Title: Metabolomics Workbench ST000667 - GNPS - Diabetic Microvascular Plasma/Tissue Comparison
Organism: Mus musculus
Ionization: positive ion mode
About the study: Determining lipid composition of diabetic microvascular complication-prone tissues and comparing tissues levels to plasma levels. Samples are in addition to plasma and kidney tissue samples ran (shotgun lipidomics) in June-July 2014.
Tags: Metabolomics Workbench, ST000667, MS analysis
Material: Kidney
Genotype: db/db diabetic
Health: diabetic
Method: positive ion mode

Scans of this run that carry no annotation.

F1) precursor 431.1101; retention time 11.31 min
<pre>
1) 116.9688  20%
2) 134.9772  5%
3) 152.9890  3%
4) 177.0278  2%
5) 195.0374  83%
6) 237.0842  100%
7) 431.1072  5%
</pre>

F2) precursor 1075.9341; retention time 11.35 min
<pre>
1) 758.5526  3%
2) 839.8337  3%
3) 881.8688  11%
4) 881.9018  3%
5) 913.8792  2%
6) 997.7891  2%
7) 998.7792  8%
8) 998.8120  5%
9) 1015.8010  5%
10) 1028.8317  15%
11) 1041.0154  3%
12) 1058.9076  2%
13) 1058.9246  1%
14) 1075.9191  100%
</pre>

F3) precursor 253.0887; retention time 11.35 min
<pre>
1) 59.0637  43%
2) 88.9376  3%
3) 114.9534  4%
4) 116.9685  79%
5) 134.9788  8%
6) 152.9900  3%
7) 195.0372  100%
8) 253.0920  10%
</pre>

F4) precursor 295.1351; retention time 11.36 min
<pre>
1) 116.9688  56%
2) 134.9794  6%
3) 152.9908  3%
4) 195.0363  88%
5) 237.0831  100%
6) 295.1381  4%
</pre>

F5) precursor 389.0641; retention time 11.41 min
<pre>
1) 116.9682  33%
2) 134.9793  5%
3) 195.0363  100%
4) 371.0552  19%
5) 389.0630  9%
</pre>

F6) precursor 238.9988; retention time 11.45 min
<pre>
1) 59.0549  4%
2) 88.9335  3%
3) 105.0362  3%
4) 116.9659  14%
5) 117.9718  2%
6) 122.9781  5%
7) 152.8886  2%
8) 152.9018  1%
9) 163.0763  8%
10) 180.9772  5%
11) 196.0417  16%
12) 197.0402  6%
13) 221.1253  3%
14) 239.0002  100%
</pre>

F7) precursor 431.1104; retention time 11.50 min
<pre>
1) 116.9684  22%
2) 134.9784  4%
3) 195.0355  79%
4) 237.0829  100%
5) 431.1105  8%
</pre>

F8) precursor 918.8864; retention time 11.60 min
<pre>
1) 561.5228  4%
2) 589.5557  7%
3) 593.5836  6%
4) 603.5291  8%
5) 617.5848  20%
6) 619.5982  27%
7) 621.6169  59%
8) 631.5743  4%
9) 645.6196  28%
10) 647.6345  5%
11) 883.9534  4%
12) 901.8579  9%
13) 901.9449  5%
14) 918.8782  100%
</pre>

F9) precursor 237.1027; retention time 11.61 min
<pre>
1) 88.9376  6%
2) 114.9527  5%
3) 116.9685  100%
4) 134.9797  9%
5) 152.9891  3%
6) 195.0367  82%
</pre>

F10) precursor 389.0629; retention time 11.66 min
<pre>
1) 116.9683  28%
2) 134.9790  4%
3) 195.0358  100%
4) 371.0523  20%
5) 389.0662  7%
</pre>

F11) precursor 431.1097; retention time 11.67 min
<pre>
1) 116.9688  18%
2) 134.9790  4%
3) 195.0360  68%
4) 237.0827  100%
5) 344.9612  2%
6) 431.1103  12%
</pre>

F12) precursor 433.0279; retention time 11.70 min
<pre>
1) 104.9934  14%
2) 116.9663  7%
3) 186.9967  35%
4) 195.0350  9%
5) 217.0157  26%
6) 237.0911  9%
7) 238.1010  14%
8) 238.9990  100%
9) 263.0473  11%
10) 268.9974  55%
11) 303.0193  6%
12) 314.9846  6%
13) 372.9528  23%
14) 433.0266  72%
</pre>

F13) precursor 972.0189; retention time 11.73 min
<pre>
1) 59.0626  3%
2) 315.2632  2%
3) 621.6158  4%
4) 622.6204  11%
5) 642.5831  3%
6) 674.6541  3%
7) 864.5373  3%
8) 906.6357  2%
9) 937.0026  3%
10) 953.9746  2%
11) 954.8757  7%
12) 954.9136  2%
13) 954.9946  24%
14) 972.0126  100%
</pre>

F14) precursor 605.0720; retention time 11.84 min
<pre>
1) 217.0181  100%
2) 411.0467  88%
3) 544.9207  3%
4) 605.0732  11%
</pre>

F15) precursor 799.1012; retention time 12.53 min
<pre>
1) 217.0179  56%
2) 393.0348  3%
3) 411.0458  100%
4) 587.0639  3%
5) 605.0728  32%
6) 799.1007  17%
</pre>

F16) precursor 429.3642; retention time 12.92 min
<pre>
1) 59.0628  12%
2) 116.9690  16%
3) 193.0595  10%
4) 195.0366  55%
5) 235.0681  12%
6) 237.0852  6%
7) 264.9543  7%
8) 268.9499  7%
9) 310.9989  8%
10) 329.0073  16%
11) 346.9565  8%
12) 368.9466  7%
13) 371.0543  100%
14) 383.3311  19%
</pre>

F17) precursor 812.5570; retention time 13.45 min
<pre>
1) 184.0735  4%
2) 197.0793  5%
3) 207.9992  3%
4) 341.3029  8%
5) 627.5314  100%
6) 671.5003  3%
</pre>

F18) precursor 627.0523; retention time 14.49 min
<pre>
1) 217.0170  17%
2) 239.0013  100%
3) 393.0354  39%
4) 433.0280  56%
5) 462.8598  3%
6) 462.9159  7%
7) 462.9618  5%
8) 609.0538  41%
9) 627.0560  14%
</pre>

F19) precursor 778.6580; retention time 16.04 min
<pre>
1) 209.0106  3%
2) 221.0493  11%
3) 237.0445  10%
4) 239.0577  3%
5) 253.0343  3%
6) 461.2863  4%
7) 473.3304  13%
8) 489.3203  2%
9) 491.3401  20%
10) 731.5882  4%
11) 743.6187  100%
12) 760.6467  5%
13) 761.6282  30%
14) 778.6588  79%
</pre>

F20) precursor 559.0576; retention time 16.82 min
<pre>
1) 128.9533  3%
2) 226.9879  6%
3) 239.0003  36%
4) 269.0369  2%
5) 278.9941  6%
6) 365.1321  8%
7) 390.9915  3%
8) 391.0061  3%
9) 455.0101  100%
10) 462.8687  5%
11) 473.0077  4%
12) 498.9291  5%
13) 498.9571  3%
14) 515.0422  2%
</pre>

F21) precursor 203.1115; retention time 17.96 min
<pre>
1) 59.0635  3%
2) 82.9992  61%
3) 101.0095  100%
4) 111.0057  3%
5) 119.0203  19%
6) 142.9417  4%
7) 143.0186  24%
8) 143.0556  51%
9) 161.0306  9%
10) 161.0662  28%
11) 161.0997  4%
12) 161.9675  3%
13) 173.1080  4%
14) 185.0829  2%
</pre>

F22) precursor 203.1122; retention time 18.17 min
<pre>
1) 82.9993  62%
2) 101.0098  100%
3) 111.0061  7%
4) 119.0201  29%
5) 120.0217  4%
6) 143.0172  13%
7) 143.0557  39%
8) 151.0751  5%
9) 161.0294  16%
10) 161.0667  38%
11) 161.0993  6%
12) 161.9677  5%
13) 173.1084  5%
14) 203.1097  17%
</pre>

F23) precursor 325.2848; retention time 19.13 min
<pre>
1) 62.9828  4%
2) 100.1146  4%
3) 177.0044  4%
4) 180.1765  16%
5) 184.9933  11%
6) 195.0363  5%
7) 204.9619  4%
8) 208.1691  30%
9) 220.9738  13%
10) 226.1805  15%
11) 262.9852  5%
12) 265.0238  4%
13) 308.2563  22%
14) 325.2849  100%
</pre>
